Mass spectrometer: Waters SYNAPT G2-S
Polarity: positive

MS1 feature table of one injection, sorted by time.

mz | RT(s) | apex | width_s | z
184.929 | 459 | 1.7e2 | 25 | -
180.975 | 459 | 1.6e2 | 10 | -
196.132 | 459 | 1.3e2 | 39 | -
153.004 | 459 | 1.1e2 | 8 | -
136.953 | 459 | 8.7e1 | 14 | -
114.969 | 460 | 1.6e2 | 34 | -
284.293 | 461 | 1.8e2 | 8 | -
256.264 | 461 | 1.4e2 | 8 | -
105.070 | 461 | 1.2e2 | 22 | -
186.185 | 461 | 1.2e2 | 9 | -
172.170 | 461 | 9.9e1 | 7 | -
228.873 | 462 | 1.4e2 | 14 | -
152.929 | 462 | 1.2e2 | 12 | -
102.948 | 462 | 1.2e2 | 15 | -
275.890 | 462 | 9.7e1 | 14 | -
268.923 | 462 | 9.4e1 | 12 | -
166.946 | 463 | 2.2e2 | 8 | -
188.924 | 463 | 2.2e2 | 19 | -
116.932 | 463 | 1.8e2 | 43 | -
190.995 | 463 | 1.7e2 | 28 | -
184.993 | 463 | 1.6e2 | 7 | -
209.928 | 463 | 1.6e2 | 7 | -
244.935 | 463 | 1.6e2 | 34 | -
430.242 | 463 | 1.5e2 | 7 | -
318.051 | 463 | 1.3e2 | 21 | -
212.935 | 463 | 1.2e2 | 7 | -
210.953 | 463 | 1.2e2 | 14 | -
209.943 | 463 | 1.1e2 | 12 | -
208.883 | 463 | 8.0e1 | 10 | -
230.960 | 463 | 8.0e1 | 8 | -
259.892 | 463 | 7.6e1 | 8 | -
140.964 | 464 | 2.0e2 | 22 | -
230.930 | 464 | 1.7e2 | 14 | -
296.844 | 464 | 1.3e2 | 7 | -
172.992 | 464 | 1.2e2 | 13 | -
262.861 | 464 | 1.0e2 | 22 | -
300.870 | 464 | 8.3e1 | 7 | -
276.874 | 464 | 7.5e1 | 14 | -
214.915 | 465 | 1.4e2 | 15 | -
122.019 | 465 | 1.4e2 | 31 | -
276.896 | 465 | 1.2e2 | 7 | -
190.964 | 465 | 9.4e1 | 9 | -
266.997 | 465 | 9.0e1 | 12 | -
169.089 | 467 | 1.8e2 | 13 | -
160.120 | 467 | 1.5e2 | 23 | -
147.117 | 467 | 1.4e2 | 11 | -
265.251 | 467 | 1.3e2 | 6 | -
203.107 | 467 | 1.3e2 | 13 | -
446.122 | 467 | 1.2e2 | 6 | -
202.077 | 467 | 1.2e2 | 7 | -
123.055 | 467 | 1.1e2 | 12 | -
279.199 | 467 | 8.2e1 | 11 | -
286.280 | 467 | 8.2e1 | 12 | -
159.013 | 468 | 2.0e2 | 23 | -
283.241 | 468 | 1.5e2 | 17 | -
207.032 | 468 | 1.5e2 | 7 | -
365.106 | 468 | 8.4e1 | 7 | -
414.270 | 469 | 2.0e2 | 8 | -
114.092 | 469 | 1.1e2 | 9 | -
203.052 | 470 | 1.5e2 | 12 | -
272.931 | 470 | 1.5e2 | 32 | -
264.913 | 470 | 1.2e2 | 18 | -
152.903 | 470 | 1.1e2 | 10 | -
104.963 | 470 | 9.8e1 | 7 | -
224.926 | 470 | 9.0e1 | 9 | -
183.192 | 470 | 9.0e1 | 8 | -
284.895 | 470 | 8.4e1 | 7 | -
372.102 | 471 | 1.1e2 | 8 | -
159.101 | 471 | 9.8e1 | 12 | -
227.022 | 472 | 1.9e2 | 6 | -
279.158 | 472 | 1.6e2 | 19 | -
241.194 | 472 | 1.4e2 | 6 | -
267.268 | 472 | 1.4e2 | 6 | -
212.937 | 473 | 1.2e2 | 7 | -
108.959 | 473 | 1.1e2 | 11 | -
136.953 | 473 | 9.7e1 | 34 | -
248.940 | 473 | 9.1e1 | 10 | -
334.898 | 473 | 8.7e1 | 7 | -
249.157 | 474 | 1.8e2 | 37 | -
274.897 | 474 | 1.6e2 | 26 | -
215.931 | 474 | 1.2e2 | 10 | -
240.890 | 474 | 1.1e2 | 8 | -
157.083 | 474 | 1.0e2 | 17 | -
176.915 | 474 | 1.0e2 | 12 | -
135.942 | 474 | 9.5e1 | 37 | -
186.922 | 474 | 7.9e1 | 7 | -
174.952 | 475 | 1.8e2 | 34 | -
216.941 | 475 | 1.7e2 | 14 | -
172.987 | 475 | 1.6e2 | 12 | -
198.915 | 475 | 1.5e2 | 12 | -
141.935 | 475 | 1.4e2 | 38 | -
167.020 | 475 | 1.3e2 | 7 | -
178.949 | 475 | 1.1e2 | 18 | -
208.885 | 475 | 1.0e2 | 23 | -
290.890 | 475 | 1.0e2 | 8 | -
176.985 | 475 | 9.6e1 | 20 | -
252.146 | 475 | 9.1e1 | 18 | -
318.864 | 475 | 9.1e1 | 7 | -
204.900 | 475 | 8.5e1 | 13 | -
150.991 | 476 | 1.6e2 | 22 | -
172.953 | 476 | 1.5e2 | 19 | -
194.908 | 476 | 1.5e2 | 8 | -
189.988 | 476 | 1.4e2 | 16 | -
153.003 | 476 | 1.2e2 | 11 | -
220.905 | 476 | 1.2e2 | 16 | -
112.968 | 476 | 1.0e2 | 13 | -
140.979 | 476 | 9.8e1 | 8 | -
133.101 | 478 | 1.3e2 | 22 | -
113.133 | 478 | 1.2e2 | 17 | -
215.125 | 479 | 2.0e2 | 14 | -
274.879 | 479 | 1.4e2 | 50 | -
212.935 | 479 | 1.3e2 | 7 | -
155.154 | 479 | 1.2e2 | 68 | -
191.085 | 479 | 1.2e2 | 25 | -
230.868 | 479 | 1.2e2 | 12 | -
200.973 | 479 | 1.1e2 | 27 | -
184.931 | 479 | 1.1e2 | 6 | -
277.081 | 479 | 7.8e1 | 11 | -
135.044 | 479 | 7.8e1 | 12 | -
154.941 | 480 | 2.1e2 | 51 | -
170.925 | 480 | 2.1e2 | 28 | -
214.918 | 480 | 2.0e2 | 26 | -
184.940 | 480 | 9.2e1 | 14 | -
164.916 | 480 | 8.8e1 | 8 | -
290.852 | 480 | 7.5e1 | 9 | -
185.004 | 481 | 1.1e2 | 22 | -
157.963 | 481 | 8.4e1 | 8 | -
134.919 | 481 | 8.2e1 | 15 | -
142.984 | 482 | 2.0e2 | 21 | -
158.960 | 482 | 1.0e2 | 10 | -
259.894 | 482 | 9.4e1 | 6 | -
111.023 | 482 | 9.0e1 | 13 | -
175.971 | 482 | 8.4e1 | 20 | -
221.132 | 483 | 1.4e2 | 17 | -
229.195 | 483 | 1.2e2 | 7 | -
203.179 | 483 | 1.1e2 | 7 | -
190.986 | 484 | 2.1e2 | 10 | -
154.980 | 484 | 1.9e2 | 9 | -
265.252 | 484 | 1.3e2 | 17 | -
146.905 | 484 | 9.9e1 | 12 | -
210.973 | 484 | 8.2e1 | 16 | -
158.972 | 485 | 2.3e2 | 21 | -
256.886 | 485 | 1.5e2 | 9 | -
276.908 | 485 | 1.5e2 | 22 | -
184.993 | 485 | 1.3e2 | 19 | -
318.052 | 485 | 1.1e2 | 11 | -
180.066 | 485 | 9.5e1 | 9 | -
294.110 | 485 | 8.4e1 | 6 | -
108.958 | 487 | 1.7e2 | 13 | -
176.982 | 487 | 1.3e2 | 24 | -
211.939 | 487 | 1.3e2 | 6 | -
159.946 | 487 | 1.3e2 | 17 | -
109.102 | 487 | 9.4e1 | 7 | -
104.963 | 487 | 9.2e1 | 7 | -
230.949 | 487 | 9.1e1 | 7 | -
134.974 | 488 | 1.7e2 | 15 | -
200.201 | 488 | 1.4e2 | 7 | -
169.088 | 488 | 1.2e2 | 11 | -
365.105 | 488 | 1.2e2 | 19 | -
256.263 | 488 | 1.1e2 | 16 | -
148.954 | 488 | 9.1e1 | 13 | -
131.086 | 489 | 2.3e2 | 49 | -
163.111 | 489 | 2.1e2 | 11 | -
150.027 | 489 | 1.8e2 | 18 | -
267.269 | 489 | 1.7e2 | 7 | -
134.060 | 489 | 1.7e2 | 6 | -
221.117 | 489 | 1.4e2 | 10 | -
194.941 | 490 | 1.7e2 | 19 | -
252.143 | 490 | 1.2e2 | 16 | -
278.888 | 490 | 9.3e1 | 8 | -
146.974 | 490 | 9.1e1 | 9 | -
202.895 | 491 | 2.3e2 | 28 | -
215.125 | 491 | 1.6e2 | 11 | -
290.888 | 491 | 1.3e2 | 6 | -
209.931 | 491 | 1.2e2 | 12 | -
133.977 | 491 | 1.0e2 | 12 | -
280.871 | 492 | 1.8e2 | 8 | -
272.931 | 492 | 1.5e2 | 32 | -
122.020 | 492 | 1.4e2 | 12 | -
296.846 | 492 | 1.4e2 | 25 | -
203.015 | 492 | 1.1e2 | 13 | -
240.887 | 492 | 9.7e1 | 10 | -
114.948 | 493 | 1.2e2 | 10 | -
260.902 | 493 | 8.4e1 | 11 | -
203.004 | 496 | 2.2e2 | 11 | -
174.935 | 496 | 2.1e2 | 8 | -
130.982 | 496 | 1.9e2 | 17 | -
230.956 | 496 | 1.7e2 | 12 | -
318.868 | 496 | 1.5e2 | 34 | -
284.894 | 496 | 1.3e2 | 11 | -
198.912 | 496 | 1.3e2 | 10 | -
224.964 | 496 | 1.1e2 | 22 | -
217.120 | 496 | 8.4e1 | 10 | -
102.970 | 496 | 8.1e1 | 13 | -
225.132 | 497 | 2.4e2 | 9 | -
164.128 | 497 | 2.0e2 | 9 | -
220.935 | 497 | 1.8e2 | 14 | -
250.961 | 497 | 1.5e2 | 18 | -
166.946 | 497 | 1.4e2 | 25 | -
172.986 | 497 | 1.4e2 | 19 | -
